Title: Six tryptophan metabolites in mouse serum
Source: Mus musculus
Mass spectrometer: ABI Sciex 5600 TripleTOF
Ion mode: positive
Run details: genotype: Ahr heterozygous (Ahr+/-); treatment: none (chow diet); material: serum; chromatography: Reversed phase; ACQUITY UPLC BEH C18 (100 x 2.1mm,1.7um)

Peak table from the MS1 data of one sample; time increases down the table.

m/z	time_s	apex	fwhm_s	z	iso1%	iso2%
803.602	1008	7.1e2	36	-	-	-
847.552	1008	6.4e2	13	-	-	-
868.534	1008	5.9e2	16	-	-	-
575.411	1008	5.5e2	18	-	-	-
807.558	1008	5.4e2	44	-	-	-
792.625	1008	5.3e2	26	-	-	-
796.757	1008	5.3e2	54	1	79	-
737.557	1008	4.6e2	16	-	-	-
841.601	1008	4.6e2	13	-	-	-
752.555	1008	4.6e2	18	-	-	-
761.587	1008	4.5e2	21	-	-	-
570.456	1008	3.5e2	13	-	-	-
817.570	1008	3.3e2	31	-	-	-
619.436	1008	3.2e2	18	-	-	-
365.299	1008	2.5e2	23	-	-	-
912.536	1008	2.1e2	21	-	-	-
827.535	1010	9.9e2	21	1	61	-
341.164	1010	9.1e2	10	-	-	-
531.384	1010	8.6e2	18	1	34	-
852.550	1010	7.7e2	44	1	54	-
685.435	1010	6.7e2	41	-	-	-
816.638	1010	6.6e2	23	-	-	-
778.570	1010	6.1e2	16	-	-	-
686.440	1010	5.5e2	10	-	-	-
864.644	1010	5.3e2	47	-	-	-
879.579	1010	5.1e2	21	-	-	-
721.582	1010	5.0e2	31	1	50	-
774.631	1010	4.9e2	26	-	-	-
738.543	1010	4.8e2	31	1	67	-
678.468	1010	4.6e2	23	-	-	-
661.534	1010	3.8e2	18	-	-	-
901.705	1010	3.7e2	44	-	-	-
829.566	1010	3.5e2	31	-	-	-
845.541	1010	3.0e2	16	-	-	-
688.495	1010	2.9e2	26	-	-	-
373.183	1010	2.8e2	16	-	-	-
664.438	1010	2.7e2	23	-	-	-
821.946	1010	2.7e2	34	-	-	-
882.575	1010	2.5e2	18	-	-	-
551.500	1010	2.5e2	28	-	-	-
781.557	1010	2.4e2	21	-	-	-
182.961	1010	2.0e2	26	-	-	-
438.377	1013	9.2e2	21	1	32	-
482.403	1013	8.9e2	18	-	-	-
821.646	1013	8.5e2	26	-	-	-
466.407	1013	6.9e2	18	-	-	-
400.311	1013	6.7e2	18	-	-	-
850.578	1013	6.0e2	16	1	64	-
326.305	1013	5.6e2	13	-	-	-
421.351	1013	5.2e2	18	-	-	-
820.620	1013	4.0e2	18	-	-	-
493.386	1013	3.7e2	80	-	-	-
437.302	1013	3.4e2	21	-	-	-
481.262	1013	3.0e2	21	-	-	-
311.255	1013	2.9e2	10	-	-	-
781.585	1013	2.5e2	26	-	-	-
365.181	1013	2.3e2	21	-	-	-
842.586	1015	3.8e2	36	-	-	-
361.294	1015	3.7e2	26	-	-	-
840.569	1015	3.5e2	70	-	-	-
792.577	1015	2.9e2	23	-	-	-
341.303	1018	9.9e2	18	1	30	-
731.493	1018	6.2e2	10	-	-	-
383.365	1018	5.0e2	28	-	-	-
533.356	1018	4.6e2	31	-	-	-
715.570	1018	4.2e2	62	-	-	-
143.958	1018	3.5e2	70	-	-	-
691.462	1018	3.4e2	31	-	-	-
399.253	1018	3.4e2	52	-	-	-
363.182	1018	3.1e2	16	-	-	-
378.356	1018	2.9e2	13	-	-	-
100.956	1018	1.8e2	10	-	-	-
422.382	1021	7.6e2	21	-	-	-
394.350	1021	7.5e2	21	-	-	-
465.376	1021	3.6e2	23	-	-	-
698.437	1021	3.3e2	13	-	-	-
692.451	1021	3.1e2	23	-	-	-
716.450	1023	6.3e2	13	-	-	-
377.324	1023	5.6e2	23	-	-	-
841.628	1023	3.2e2	23	-	-	-
378.327	1023	2.8e2	21	-	-	-
445.336	1023	2.6e2	13	-	-	-
442.810	1023	2.2e2	13	-	-	-
825.609	1026	6.8e2	18	-	-	-
386.338	1026	4.8e2	13	-	-	-
880.568	1026	2.8e2	16	-	-	-
745.594	1031	5.8e2	57	-	-	-
852.558	1031	3.7e2	18	-	-	-
730.537	1033	9.4e2	18	-	-	-
367.194	1033	9.0e2	10	-	-	-
687.550	1033	8.2e2	34	-	-	-
837.666	1033	7.3e2	47	-	-	-
822.558	1033	6.9e2	39	1	42	-
776.520	1033	6.1e2	28	-	-	-
809.588	1033	4.7e2	57	-	-	-
623.313	1033	4.6e2	31	-	-	-
213.109	1033	4.4e2	171	-	-	-
820.623	1033	3.9e2	21	-	-	-
810.036	1033	3.4e2	18	-	-	-
729.558	1033	3.3e2	23	-	-	-
725.555	1036	1.0e3	18	-	-	-
665.510	1036	9.6e2	13	-	-	-
382.354	1036	9.2e2	52	-	-	-
521.341	1036	8.2e2	10	-	-	-
809.647	1036	8.1e2	75	-	-	-
925.706	1036	8.0e2	21	-	-	-
786.099	1036	7.8e2	16	-	-	-
816.631	1036	7.5e2	119	-	-	-
830.568	1036	7.2e2	41	-	-	-
775.609	1036	6.9e2	13	-	-	-
583.317	1036	6.7e2	16	-	-	-
899.689	1036	6.6e2	28	-	-	-
898.168	1036	6.6e2	10	-	-	-
612.604	1036	6.5e2	26	-	-	-
124.086	1036	6.1e2	210	-	-	-
819.586	1036	6.0e2	36	-	-	-
577.514	1036	5.7e2	26	-	-	-
779.529	1036	5.4e2	10	-	-	-
770.600	1036	5.4e2	70	-	-	-
823.637	1036	5.2e2	47	-	-	-
335.125	1036	5.2e2	23	-	-	-
228.195	1036	5.0e2	70	-	-	-
904.566	1036	5.0e2	26	-	-	-
856.576	1036	4.9e2	23	-	-	-
844.535	1036	4.8e2	34	-	-	-
603.532	1036	4.8e2	44	-	-	-
812.104	1036	4.7e2	44	-	-	-
780.582	1036	4.6e2	36	-	-	-
659.514	1036	4.6e2	39	-	-	-
434.302	1036	4.6e2	52	-	-	-
422.771	1036	4.6e2	47	-	-	-
811.658	1036	3.9e2	34	-	-	-
892.516	1036	3.3e2	28	-	-	-
356.291	1036	3.1e2	41	-	-	-
136.111	1036	2.7e2	31	-	-	-
770.572	1039	8.6e2	13	-	-	-
792.559	1039	8.5e2	18	-	-	-
803.621	1039	7.6e2	16	-	-	-
250.177	1039	6.9e2	18	-	-	-
910.522	1039	6.9e2	119	-	-	-
934.520	1039	6.8e2	31	-	-	-
828.631	1039	6.8e2	16	-	-	-
804.623	1039	6.7e2	49	-	-	-
766.647	1039	6.7e2	16	-	-	-
927.720	1039	6.0e2	60	-	-	-
880.558	1039	4.9e2	23	-	-	-
719.569	1039	3.9e2	39	-	-	-
469.185	1039	3.6e2	28	-	-	-
400.839	1039	2.7e2	62	-	-	-
661.534	1039	2.6e2	31	-	-	-
802.529	1039	2.5e2	21	-	-	-
678.435	1041	6.7e2	10	-	-	-
313.147	1041	6.0e2	18	-	-	-
798.563	1041	3.8e2	31	-	-	-
419.312	1041	3.4e2	23	-	-	-
728.478	1044	9.9e2	10	-	-	-
602.413	1044	7.1e2	21	-	-	-
762.505	1044	5.1e2	26	-	-	-
676.449	1044	4.3e2	16	-	-	-
781.587	1044	4.2e2	39	-	-	-
663.490	1044	4.2e2	23	-	-	-
399.845	1044	3.2e2	96	-	-	-
846.596	1044	3.2e2	13	-	-	-
401.341	1046	3.8e2	21	-	-	-
564.401	1046	3.2e2	23	-	-	-
791.559	1049	7.8e2	36	-	-	-
664.455	1049	5.3e2	34	-	-	-
812.541	1049	4.9e2	26	-	-	-
340.355	1049	3.1e2	36	-	-	-
337.273	1049	3.0e2	18	-	-	-
266.172	1049	2.7e2	26	-	-	-
935.589	1052	6.1e2	80	1	65	-
351.282	1052	6.0e2	47	2	66	-
729.569	1052	5.2e2	18	-	-	-
797.765	1052	5.1e2	31	-	-	-
803.629	1052	4.4e2	10	-	-	-
802.548	1052	3.2e2	10	-	-	-
363.299	1052	3.1e2	18	-	-	-
431.244	1052	2.9e2	10	-	-	-
498.281	1052	2.7e2	31	-	-	-
78.999	1052	2.5e2	41	-	-	-
533.353	1052	2.5e2	18	-	-	-
115.963	1052	2.4e2	41	-	-	-
379.242	1054	7.2e2	31	2	42	-
826.610	1054	6.8e2	31	-	-	-
731.572	1054	5.0e2	44	-	-	-
353.157	1054	4.8e2	57	-	-	-
841.634	1054	4.1e2	23	-	-	-
849.559	1054	3.4e2	18	-	-	-
777.556	1054	2.9e2	41	-	-	-
487.294	1054	2.7e2	21	-	-	-
97.999	1054	1.9e2	21	-	-	-
427.250	1057	4.4e2	21	-	-	-
844.527	1057	3.8e2	21	-	-	-
380.241	1057	3.8e2	34	-	-	-
794.680	1057	3.7e2	67	-	-	-
370.254	1057	3.5e2	18	-	-	-
363.184	1057	3.3e2	18	-	-	-
853.553	1057	3.0e2	18	-	-	-
836.538	1057	2.4e2	21	-	-	-
341.305	1057	2.3e2	13	-	-	-
743.593	1059	2.9e2	21	-	-	-
852.546	1059	2.8e2	26	-	-	-
426.787	1059	2.0e2	13	-	-	-
313.273	1062	3.2e2	26	-	-	-
282.279	1065	6.0e2	13	-	-	-
413.266	1065	5.4e2	49	-	-	-
429.315	1065	2.9e2	26	-	-	-
349.211	1067	6.4e2	10	-	-	-
686.899	1067	6.1e2	10	-	-	-
793.559	1067	5.2e2	23	-	-	-
899.689	1067	4.6e2	75	1	56	-
794.529	1067	4.1e2	16	-	-	-
849.645	1067	3.3e2	23	-	-	-
848.645	1067	3.1e2	28	-	-	-
817.695	1067	2.8e2	13	-	-	-
841.606	1070	4.4e2	26	-	-	-
673.526	1070	3.2e2	34	-	-	-
349.283	1070	3.1e2	28	-	-	-
118.086	1070	2.0e2	39	-	-	-
128.106	1070	1.9e2	26	-	-	-
679.418	1072	9.4e2	13	-	-	-
383.326	1072	4.7e2	28	-	-	-
217.104	1072	3.0e2	117	-	-	-
688.550	1072	2.9e2	23	-	-	-
341.177	1072	2.6e2	36	-	-	-
551.503	1072	2.6e2	31	-	-	-
421.272	1072	2.5e2	28	-	-	-
687.398	1072	2.4e2	18	-	-	-
436.804	1075	5.0e2	142	-	-	-
627.532	1075	4.3e2	91	-	-	-
69.993	1075	3.2e2	192	-	-	-
439.339	1075	2.8e2	26	-	-	-
842.620	1075	2.6e2	16	-	-	-
765.609	1075	2.4e2	26	-	-	-
90.506	1075	1.9e2	34	-	-	-
478.327	1077	5.8e2	26	-	-	-
339.183	1077	5.8e2	36	-	-	-
872.941	1077	5.1e2	28	-	-	-
841.641	1077	3.5e2	16	-	-	-
896.561	1077	3.2e2	41	-	-	-
479.332	1077	3.1e2	16	-	-	-
85.940	1077	2.4e2	44	-	-	-
435.273	1080	4.7e2	44	2	89	-
774.648	1080	3.8e2	26	-	-	-
810.024	1080	3.4e2	31	-	-	-
383.331	1080	3.3e2	41	-	-	-
926.717	1080	2.9e2	31	-	-	-
574.381	1080	2.7e2	28	-	-	-
817.687	1080	2.0e2	13	-	-	-
628.429	1083	5.7e2	18	-	-	-
664.453	1083	5.1e2	36	-	-	-
691.536	1083	3.7e2	13	-	-	-
831.562	1083	3.4e2	49	-	-	-
108.080	1083	3.1e2	189	-	-	-
393.297	1083	2.8e2	47	-	-	-
659.513	1083	2.6e2	28	-	-	-
816.569	1085	7.4e2	34	1	70	-
429.318	1085	3.7e2	39	-	-	-
641.513	1085	2.2e2	21	-	-	-
827.629	1088	9.5e2	122	-	-	-
225.185	1088	7.5e2	13	-	-	-
770.593	1088	6.6e2	70	-	-	-
796.546	1088	6.6e2	49	-	-	-
745.585	1088	6.0e2	39	-	-	-
185.154	1088	6.0e2	10	-	-	-
352.169	1088	5.8e2	10	-	-	-
798.555	1088	5.2e2	21	1	33	-
747.576	1088	4.8e2	31	-	-	-
663.491	1088	4.1e2	26	-	-	-
226.181	1088	4.1e2	23	-	-	-
893.575	1088	3.8e2	23	-	-	-
688.495	1088	2.7e2	34	-	-	-
335.166	1090	9.8e2	10	-	-	-
808.579	1090	9.7e2	47	-	-	-
858.592	1090	8.6e2	26	1	41	-
325.211	1090	8.5e2	13	-	-	-
860.608	1090	8.5e2	16	1	51	-
803.537	1090	8.4e2	16	-	-	-
341.161	1090	8.2e2	10	-	-	-
197.154	1090	8.2e2	10	-	-	-
760.582	1090	8.2e2	21	1	75	-
902.578	1090	8.0e2	13	-	-	-
774.604	1090	7.9e2	23	-	-	-
821.644	1090	7.7e2	16	-	-	-
758.567	1090	7.7e2	31	-	-	-
870.547	1090	7.5e2	31	-	-	-
820.614	1090	7.3e2	21	-	-	-
769.592	1090	7.2e2	163	-	-	-
832.576	1090	6.8e2	23	-	-	-
870.596	1090	6.2e2	23	1	54	-
728.554	1090	5.9e2	166	-	-	-
207.173	1090	5.8e2	10	-	-	-
935.524	1090	5.5e2	21	-	-	-
772.544	1090	5.4e2	39	-	-	-
872.562	1090	5.3e2	23	-	-	-
615.491	1090	5.3e2	31	-	-	-
383.329	1090	5.3e2	31	-	-	-
829.619	1090	5.1e2	47	-	-	-
863.630	1090	4.8e2	60	-	-	-
898.173	1090	4.8e2	18	-	-	-
613.552	1090	4.7e2	18	-	-	-
830.108	1090	4.6e2	18	-	-	-
840.569	1090	4.6e2	28	-	-	-
884.602	1090	4.5e2	16	-	-	-
829.101	1090	4.5e2	28	-	-	-
773.548	1090	4.5e2	60	-	-	-
801.670	1090	4.3e2	54	-	-	-
936.592	1090	4.3e2	39	-	-	-
686.431	1090	4.2e2	18	-	-	-
687.401	1090	4.1e2	34	-	-	-
901.702	1090	4.0e2	67	-	-	-
847.602	1090	3.3e2	16	-	-	-
704.519	1090	3.0e2	44	-	-	-
266.171	1090	2.9e2	26	-	-	-
392.336	1090	2.0e2	23	-	-	-
794.600	1093	8.8e2	18	1	50	-
822.637	1093	8.8e2	119	-	-	-
785.621	1093	8.6e2	49	-	-	-
897.110	1093	8.5e2	13	-	-	-
812.546	1093	8.4e2	16	-	-	-
871.886	1093	7.6e2	23	-	-	-
445.366	1093	7.5e2	49	1	32	-
943.710	1093	7.4e2	13	-	-	-
608.461	1093	7.4e2	21	-	-	-
811.663	1093	6.3e2	21	-	-	-
387.182	1093	6.3e2	13	-	-	-
434.300	1093	6.2e2	13	-	-	-
743.583	1093	5.8e2	34	-	-	-
941.700	1093	5.5e2	104	-	-	-
928.725	1093	5.4e2	18	-	-	-
719.569	1093	5.4e2	28	-	-	-
831.579	1093	5.3e2	10	-	-	-
821.941	1093	5.3e2	47	-	-	-
589.424	1093	4.8e2	21	-	-	-
399.250	1093	4.8e2	21	-	-	-
467.371	1093	4.3e2	49	-	-	-
731.532	1093	4.2e2	23	-	-	-
783.567	1093	4.2e2	36	-	-	-
862.565	1093	4.2e2	16	-	-	-
497.338	1093	4.1e2	26	-	-	-
583.323	1093	4.1e2	23	-	-	-
752.513	1093	3.9e2	10	-	-	-
195.101	1093	3.5e2	52	-	-	-
915.688	1093	3.5e2	18	-	-	-
796.758	1096	6.1e2	54	-	-	-
838.556	1096	5.2e2	36	-	-	-
844.616	1096	4.7e2	23	-	-	-
820.549	1096	4.4e2	57	3	144	-
780.669	1096	1.9e2	23	-	-	-
705.553	1098	8.2e2	34	1	46	-
339.288	1098	7.3e2	16	-	-	-
545.398	1098	5.3e2	16	-	-	-
822.552	1098	5.1e2	13	-	-	-
496.419	1101	6.1e2	34	-	-	-
501.374	1103	9.8e2	28	-	-	-
413.321	1103	8.4e2	41	-	-	-
848.567	1103	5.1e2	21	-	-	-
363.185	1103	4.9e2	18	-	-	-
399.307	1103	3.1e2	52	-	-	-
97.999	1103	1.9e2	21	-	-	-
90.507	1103	1.7e2	44	-	-	-
700.448	1106	8.3e2	16	1	38	-
690.468	1106	5.8e2	18	-	-	-
399.766	1106	5.6e2	10	-	-	-
339.182	1106	4.7e2	47	-	-	-
452.393	1106	4.4e2	31	-	-	-
865.642	1106	4.3e2	78	-	-	-
432.236	1106	2.9e2	23	-	-	-
480.423	1106	2.4e2	16	-	-	-
378.325	1106	2.2e2	16	-	-	-
344.274	1106	2.1e2	28	-	-	-
115.963	1106	1.6e2	16	-	-	-
826.621	1109	7.6e2	88	-	-	-
627.531	1109	5.1e2	18	-	-	-
402.306	1109	4.7e2	54	-	-	-
841.105	1109	4.3e2	26	-	-	-
341.178	1109	4.1e2	31	-	-	-
853.645	1109	2.8e2	21	-	-	-
150.127	1109	1.8e2	16	-	-	-
794.680	1111	4.9e2	36	-	-	-
435.770	1111	4.4e2	34	-	-	-
812.100	1111	3.3e2	62	-	-	-
421.769	1111	2.4e2	21	-	-	-
824.130	1111	2.1e2	13	-	-	-
820.605	1114	4.0e2	31	-	-	-
923.690	1114	2.9e2	23	-	-	-
740.635	1114	2.7e2	26	-	-	-
823.558	1114	2.6e2	44	-	-	-
730.574	1116	6.6e2	13	-	-	-
521.337	1116	3.3e2	13	-	-	-
896.567	1116	2.7e2	34	-	-	-
911.529	1116	2.7e2	16	-	-	-
469.183	1116	2.0e2	36	-	-	-
100.956	1116	2.0e2	54	-	-	-
497.426	1116	1.9e2	16	-	-	-
85.940	1116	1.7e2	41	-	-	-
841.607	1119	4.4e2	28	1	69	-
363.180	1119	3.5e2	28	-	-	-
283.262	1119	3.0e2	10	-	-	-
